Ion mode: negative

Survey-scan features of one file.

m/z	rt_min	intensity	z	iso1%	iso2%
728.478	16.93	7.1e0	-	-	-
735.151	16.93	6.1e0	-	-	-
222.837	16.94	2.0e1	-	-	-
453.354	16.94	1.2e1	-	-	-
137.889	16.94	1.1e1	-	-	-
505.324	16.96	1.6e1	-	-	-
541.428	16.96	8.1e0	-	-	-
423.324	16.96	7.1e0	-	-	-
691.525	16.97	3.1e1	-	-	-
220.821	16.97	2.4e1	-	-	-
781.461	16.98	1.8e1	-	-	-
699.478	16.98	1.7e1	-	-	-
299.251	16.98	1.3e1	-	-	-
783.447	16.98	1.2e1	-	-	-
144.921	16.99	3.8e1	-	-	-
125.931	16.99	1.4e1	-	-	-
747.489	16.99	9.1e0	-	-	-
218.820	17.00	3.8e1	-	-	-
684.508	17.00	2.1e1	-	-	-
795.566	17.00	1.6e1	-	-	-
132.922	17.00	1.3e1	-	-	-
198.868	17.00	1.0e1	-	-	-
919.680	17.00	7.3e0	-	-	-
714.181	17.01	2.0e1	-	-	-
901.667	17.01	1.9e1	-	-	-
222.838	17.01	1.3e1	-	-	-
723.557	17.01	1.2e1	-	-	-
815.586	17.01	8.1e0	-	-	-
685.485	17.01	2.5e1	-	-	-
118.900	17.01	2.3e1	-	-	-
339.200	17.01	2.3e1	-	-	-
114.937	17.01	1.8e1	-	-	-
102.933	17.01	1.7e1	-	-	-
242.170	17.02	4.6e1	-	-	-
655.413	17.02	2.3e1	-	-	-
137.893	17.02	1.5e1	-	-	-
523.360	17.02	1.4e1	-	-	-
917.663	17.02	1.1e1	-	-	-
132.870	17.03	2.8e1	-	-	-
439.375	17.03	2.2e1	-	-	-
195.811	17.03	2.1e1	-	-	-
486.283	17.03	2.0e1	-	-	-
926.211	17.04	2.7e1	-	-	-
160.843	17.04	1.9e1	-	-	-
395.250	17.04	1.6e1	-	-	-
523.324	17.04	1.2e1	-	-	-
135.894	17.05	4.8e1	-	-	-
162.838	17.05	1.9e1	-	-	-
715.187	17.05	1.8e1	-	-	-
132.993	17.05	1.1e1	-	-	-
691.525	17.06	3.1e1	-	-	-
926.230	17.06	3.0e1	-	-	-
176.841	17.06	1.4e1	-	-	-
101.931	17.07	5.5e1	-	-	-
452.415	17.07	4.1e1	-	-	-
197.810	17.07	2.7e1	-	-	-
113.925	17.07	5.5e1	-	-	-
201.856	17.07	3.7e1	-	-	-
293.177	17.07	3.4e1	-	-	-
714.175	17.07	2.0e1	-	-	-
654.482	17.07	1.8e1	-	-	-
201.859	17.08	3.5e1	-	-	-
220.820	17.08	3.5e1	-	-	-
1001.260	17.08	1.4e1	-	-	-
236.820	17.09	3.7e1	-	-	-
541.419	17.09	3.5e1	-	-	-
572.422	17.09	3.0e1	-	-	-
485.283	17.10	4.1e1	-	-	-
653.485	17.11	2.2e1	-	-	-
180.834	17.11	8.1e0	-	-	-
125.929	17.12	1.5e1	-	-	-
930.687	17.12	8.1e0	-	-	-
695.546	17.12	2.0e1	-	-	-
1119.809	17.12	1.2e1	-	-	-
263.164	17.13	3.0e1	-	-	-
452.328	17.14	4.3e1	-	-	-
114.934	17.14	1.6e1	-	-	-
132.866	17.14	1.4e1	-	-	-
638.145	17.14	7.1e0	-	-	-
437.336	17.15	4.6e1	-	-	-
325.183	17.15	3.3e1	-	-	-
713.183	17.15	2.9e1	-	-	-
160.840	17.15	9.1e0	-	-	-
649.233	17.16	2.7e1	-	-	-
312.833	17.16	1.2e1	-	-	-
736.560	17.16	5.1e0	-	-	-
466.332	17.17	5.6e1	-	-	-
135.892	17.17	4.6e1	-	-	-
236.815	17.17	3.3e1	-	-	-
235.823	17.17	1.7e1	-	-	-
118.901	17.18	3.7e1	-	-	-
523.344	17.18	9.8e0	-	-	-
135.895	17.18	5.5e1	-	-	-
150.890	17.18	1.9e1	-	-	-
264.166	17.18	1.6e1	-	-	-
525.317	17.18	9.6e0	-	-	-
132.993	17.18	9.1e0	-	-	-
713.506	17.20	1.5e1	-	-	-
469.323	17.20	8.4e0	-	-	-
527.447	17.21	3.2e1	-	-	-
709.551	17.21	2.6e1	-	-	-
643.495	17.21	5.1e0	-	-	-
692.516	17.22	2.0e1	-	-	-
395.256	17.22	1.8e1	-	-	-
195.815	17.22	1.3e1	-	-	-
198.868	17.23	1.7e1	-	-	-
528.444	17.23	1.3e1	-	-	-
682.523	17.23	1.9e1	-	-	-
573.186	17.23	1.5e1	-	-	-
219.821	17.23	1.3e1	-	-	-
132.868	17.23	1.1e1	-	-	-
980.784	17.24	5.1e0	-	-	-
467.327	17.25	3.0e1	-	-	-
685.484	17.25	1.8e1	-	-	-
182.993	17.25	1.8e1	-	-	-
902.667	17.25	7.1e0	-	-	-
421.312	17.26	1.3e1	-	-	-
838.422	17.26	1.0e1	-	-	-
437.341	17.27	3.3e1	-	-	-
120.899	17.27	1.8e1	-	-	-
302.801	17.27	1.1e1	-	-	-
901.679	17.27	1.0e1	-	-	-
656.480	17.27	9.1e0	-	-	-
754.500	17.27	9.1e0	-	-	-
715.182	17.27	7.7e0	-	-	-
113.927	17.28	4.9e1	-	-	-
162.846	17.28	9.0e0	-	-	-
925.224	17.29	2.9e1	-	-	-
829.599	17.29	1.7e1	-	-	-
195.809	17.29	1.2e1	-	-	-
160.912	17.29	8.1e0	-	-	-
293.177	17.29	2.5e1	-	-	-
805.601	17.29	2.4e1	-	-	-
125.930	17.29	1.2e1	-	-	-
833.550	17.29	6.1e0	-	-	-
485.277	17.30	4.0e1	-	-	-
723.562	17.30	1.6e1	-	-	-
795.593	17.30	1.3e1	-	-	-
804.530	17.30	6.1e0	-	-	-
222.841	17.31	2.0e1	-	-	-
527.443	17.31	1.7e1	-	-	-
202.862	17.31	1.4e1	-	-	-
735.504	17.31	9.1e0	-	-	-
452.333	17.32	4.0e1	-	-	-
573.180	17.32	1.4e1	-	-	-
1001.263	17.32	1.3e1	-	-	-
759.630	17.32	7.1e0	-	-	-
263.164	17.33	3.8e1	-	-	-
236.815	17.33	3.3e1	-	-	-
878.650	17.33	7.1e0	-	-	-
118.936	17.33	6.1e0	-	-	-
681.518	17.34	4.2e1	-	-	-
220.824	17.34	2.5e1	-	-	-
761.472	17.34	1.1e1	-	-	-
145.931	17.34	6.4e0	-	-	-
441.242	17.34	8.1e0	-	-	-
485.277	17.36	4.5e1	-	-	-
102.935	17.36	1.8e1	-	-	-
713.181	17.37	4.1e1	-	-	-
132.900	17.37	2.4e1	-	-	-
220.819	17.37	1.8e1	-	-	-
709.566	17.38	1.2e1	-	-	-
727.520	17.40	1.6e1	-	-	-
202.853	17.40	1.4e1	-	-	-
178.843	17.40	1.4e1	-	-	-
195.809	17.40	9.5e0	-	-	-
118.932	17.40	8.8e0	-	-	-
339.200	17.40	2.0e1	-	-	-
473.262	17.40	1.6e1	-	-	-
805.615	17.43	2.8e1	-	-	-
505.335	17.43	2.1e1	-	-	-
861.606	17.43	7.1e0	-	-	-
808.628	17.43	6.1e0	-	-	-
485.287	17.44	3.5e1	-	-	-
160.912	17.44	1.0e1	-	-	-
102.932	17.45	1.5e1	-	-	-
701.515	17.45	1.5e1	-	-	-
383.347	17.45	5.1e0	-	-	-
160.842	17.45	1.5e1	-	-	-
931.649	17.45	9.1e0	-	-	-
145.920	17.45	8.1e0	-	-	-
142.947	17.45	6.1e0	-	-	-
902.649	17.45	4.1e0	-	-	-
293.181	17.46	2.5e1	-	-	-
763.552	17.46	1.9e1	-	-	-
919.675	17.46	1.7e1	-	-	-
713.192	17.47	3.3e1	-	-	-
637.150	17.47	1.8e1	-	-	-
463.222	17.47	8.1e0	-	-	-
139.939	17.47	6.1e0	-	-	-
668.504	17.48	2.1e1	-	-	-
692.542	17.48	1.8e1	-	-	-
733.498	17.48	9.1e0	-	-	-
256.101	17.48	7.1e0	-	-	-
667.511	17.49	4.4e1	-	-	-
806.612	17.49	1.8e1	-	-	-
700.505	17.50	3.4e1	-	-	-
236.820	17.50	3.4e1	-	-	-
132.902	17.50	3.1e1	-	-	-
479.337	17.50	2.7e1	-	-	-
696.546	17.50	2.0e1	-	-	-
132.869	17.50	1.3e1	-	-	-
216.848	17.50	1.2e1	-	-	-
178.842	17.50	1.0e1	-	-	-
368.970	17.50	1.3e1	-	-	-
277.139	17.51	1.3e1	-	-	-
265.150	17.51	1.3e1	-	-	-
232.832	17.51	1.1e1	-	-	-
916.657	17.52	1.6e1	-	-	-
807.625	17.52	1.3e1	-	-	-
925.214	17.53	3.3e1	-	-	-
885.677	17.53	2.2e1	-	-	-
119.904	17.53	5.1e0	-	-	-
713.519	17.55	2.3e1	-	-	-
220.826	17.55	1.9e1	-	-	-
751.128	17.55	5.2e0	-	-	-
118.902	17.56	3.5e1	-	-	-
137.892	17.56	1.7e1	-	-	-
150.888	17.56	1.8e1	-	-	-
145.923	17.56	6.1e0	-	-	-
249.142	17.56	6.1e0	-	-	-
482.327	17.57	2.4e1	-	-	-
312.833	17.57	1.2e1	-	-	-
679.485	17.57	7.1e0	-	-	-
481.338	17.58	3.6e1	-	-	-
695.543	17.58	3.6e1	-	-	-
132.991	17.58	1.1e1	-	-	-
182.984	17.59	1.3e1	-	-	-
125.900	17.60	5.6e1	-	-	-
127.901	17.60	1.3e1	-	-	-
705.485	17.60	1.2e1	-	-	-
1002.277	17.60	1.0e1	-	-	-
168.985	17.60	6.8e0	-	-	-
212.836	17.61	5.6e1	-	-	-
114.935	17.61	5.4e1	-	-	-
481.325	17.61	4.4e1	-	-	-
339.201	17.61	2.3e1	-	-	-
886.664	17.61	1.3e1	-	-	-
473.255	17.61	3.2e1	-	-	-
136.861	17.61	2.6e1	-	-	-
530.424	17.61	2.3e1	-	-	-
125.927	17.61	2.3e1	-	-	-
141.929	17.61	1.1e1	-	-	-
685.511	17.62	5.6e1	-	-	-
485.286	17.62	4.8e1	-	-	-
125.931	17.62	2.8e1	-	-	-
118.928	17.62	2.4e1	-	-	-
915.668	17.63	1.6e1	-	-	-
298.792	17.63	5.1e0	-	-	-
407.269	17.64	3.5e1	-	-	-
302.802	17.65	1.6e1	-	-	-
486.289	17.65	1.6e1	-	-	-
573.174	17.65	1.3e1	-	-	-
485.279	17.66	4.2e1	-	-	-
234.813	17.66	1.9e1	-	-	-
1121.849	17.66	7.1e0	-	-	-
325.183	17.67	3.4e1	-	-	-
805.594	17.67	3.0e1	-	-	-
723.555	17.67	2.0e1	-	-	-
700.509	17.67	1.7e1	-	-	-
670.502	17.67	3.1e1	-	-	-
201.852	17.67	2.2e1	-	-	-
339.194	17.67	2.2e1	-	-	-
902.656	17.67	1.5e1	-	-	-
145.920	17.67	8.1e0	-	-	-
735.491	17.68	2.1e1	-	-	-
925.218	17.69	2.4e1	-	-	-
713.533	17.69	1.8e1	-	-	-
198.827	17.69	9.2e0	-	-	-
202.858	17.69	7.1e0	-	-	-
684.495	17.70	1.7e1	-	-	-
139.944	17.70	1.4e1	-	-	-
719.465	17.71	5.2e1	1	54	-
901.679	17.71	2.0e1	-	-	-
473.258	17.72	2.5e1	-	-	-
481.336	17.72	5.0e1	-	-	-
135.895	17.72	3.9e1	-	-	-
463.229	17.72	1.6e1	-	-	-
639.506	17.72	1.3e1	-	-	-
691.539	17.73	3.2e1	-	-	-
263.167	17.73	2.8e1	-	-	-
667.515	17.74	2.5e1	-	-	-
465.341	17.75	5.3e1	-	-	-
125.930	17.76	3.0e1	-	-	-
349.213	17.76	1.6e1	-	-	-
755.578	17.76	1.3e1	-	-	-
1014.624	17.76	1.0e1	-	-	-
671.475	17.76	7.1e0	-	-	-
572.424	17.77	2.4e1	-	-	-
218.821	17.77	1.2e1	-	-	-
692.552	17.77	1.2e1	-	-	-
178.839	17.78	1.3e1	-	-	-
485.291	17.78	4.2e1	-	-	-
683.497	17.78	4.1e1	-	-	-
707.503	17.78	1.9e1	-	-	-
137.888	17.78	1.6e1	-	-	-
182.988	17.78	1.4e1	-	-	-
127.900	17.78	1.0e1	-	-	-
165.843	17.88	2.4e1	-	-	-
118.900	17.88	2.3e1	-	-	-
166.836	17.89	5.5e1	-	-	-
312.736	17.89	5.0e1	-	-	-
358.722	17.89	5.1e1	-	-	-
179.841	17.90	5.1e1	-	-	-
143.864	17.90	4.9e1	-	-	-
157.867	17.90	4.5e1	-	-	-
277.768	17.90	4.0e1	-	-	-
159.860	17.90	3.1e1	-	-	-
209.829	17.91	2.5e1	-	-	-
122.894	17.92	3.7e1	-	-	-
157.862	17.92	3.5e1	-	-	-
187.859	17.92	3.4e1	-	-	-
287.800	17.93	4.8e1	-	-	-
112.985	17.93	3.6e1	-	-	-
207.829	17.94	4.9e1	-	-	-
492.701	17.94	1.9e1	-	-	-
134.873	17.94	4.8e1	-	-	-
656.683	17.94	3.7e1	-	-	-
208.837	17.94	2.8e1	-	-	-
412.753	17.94	2.8e1	-	-	-
628.603	17.94	2.1e1	-	-	-
508.705	17.94	1.9e1	-	-	-
560.684	17.95	4.3e1	-	-	-
136.873	17.95	3.7e1	-	-	-
135.902	17.95	3.5e1	-	-	-
117.933	17.95	2.5e1	-	-	-
517.688	17.95	2.1e1	-	-	-
230.864	17.95	1.9e1	-	-	-
172.868	17.96	3.6e1	-	-	-
459.745	17.96	3.4e1	-	-	-
138.910	17.96	2.1e1	-	-	-
618.614	17.96	2.1e1	-	-	-
790.557	17.96	2.0e1	-	-	-
663.628	17.96	1.8e1	-	-	-
318.795	17.96	1.8e1	-	-	-
481.725	17.96	1.3e1	-	-	-
560.676	17.97	4.8e1	-	-	-
605.658	17.97	3.8e1	-	-	-
755.557	17.97	3.1e1	-	-	-
642.627	17.97	3.0e1	-	-	-
771.567	17.97	1.9e1	-	-	-
170.873	17.98	3.6e1	-	-	-
299.823	17.98	2.7e1	-	-	-
529.699	17.98	1.8e1	-	-	-
732.632	17.98	1.7e1	-	-	-
576.696	17.98	1.4e1	-	-	-
424.785	17.99	4.4e1	-	-	-
443.755	17.99	2.5e1	-	-	-
418.775	17.99	2.3e1	-	-	-
730.599	17.99	2.0e1	-	-	-
162.930	17.99	1.7e1	-	-	-
806.510	17.99	1.6e1	-	-	-
186.880	17.99	1.6e1	-	-	-
190.876	17.99	1.5e1	-	-	-
800.545	18.00	3.1e1	-	-	-
648.628	18.00	2.3e1	-	-	-
376.791	18.00	2.1e1	-	-	-
377.788	18.00	2.0e1	-	-	-
721.571	18.00	1.1e1	-	-	-
174.877	18.00	4.9e1	-	-	-
334.795	18.00	4.9e1	-	-	-
379.786	18.00	3.4e1	-	-	-
656.706	18.00	2.9e1	-	-	-
117.931	18.00	2.7e1	-	-	-
753.570	18.00	1.9e1	-	-	-
659.616	18.00	1.7e1	-	-	-
697.599	18.00	1.7e1	-	-	-
144.946	18.00	1.3e1	-	-	-
525.708	18.01	3.9e1	-	-	-
566.707	18.01	3.9e1	-	-	-
336.790	18.01	2.7e1	-	-	-
673.633	18.01	2.5e1	-	-	-
675.638	18.01	2.4e1	-	-	-
788.561	18.01	2.1e1	-	-	-
772.545	18.01	1.7e1	-	-	-
484.681	18.01	1.3e1	-	-	-
206.967	18.01	1.2e1	-	-	-
791.557	18.01	1.0e1	-	-	-
424.774	18.02	5.2e1	-	-	-
364.792	18.02	3.6e1	-	-	-
703.618	18.02	2.0e1	-	-	-
794.531	18.02	1.8e1	-	-	-
369.750	18.02	1.5e1	-	-	-
137.899	18.02	1.4e1	-	-	-
483.701	18.02	1.0e1	-	-	-
145.929	18.03	5.6e1	-	-	-
207.832	18.03	2.6e1	-	-	-
492.720	18.03	2.5e1	-	-	-
804.550	18.03	2.2e1	-	-	-
264.869	18.03	2.2e1	-	-	-
209.833	18.03	1.9e1	-	-	-
260.863	18.03	1.7e1	-	-	-
717.626	18.03	1.4e1	-	-	-
765.583	18.03	1.4e1	-	-	-
480.712	18.04	2.9e1	-	-	-
718.599	18.04	2.4e1	-	-	-
508.707	18.04	2.4e1	-	-	-
378.771	18.04	2.2e1	-	-	-
650.648	18.04	1.9e1	-	-	-
216.874	18.04	1.2e1	-	-	-
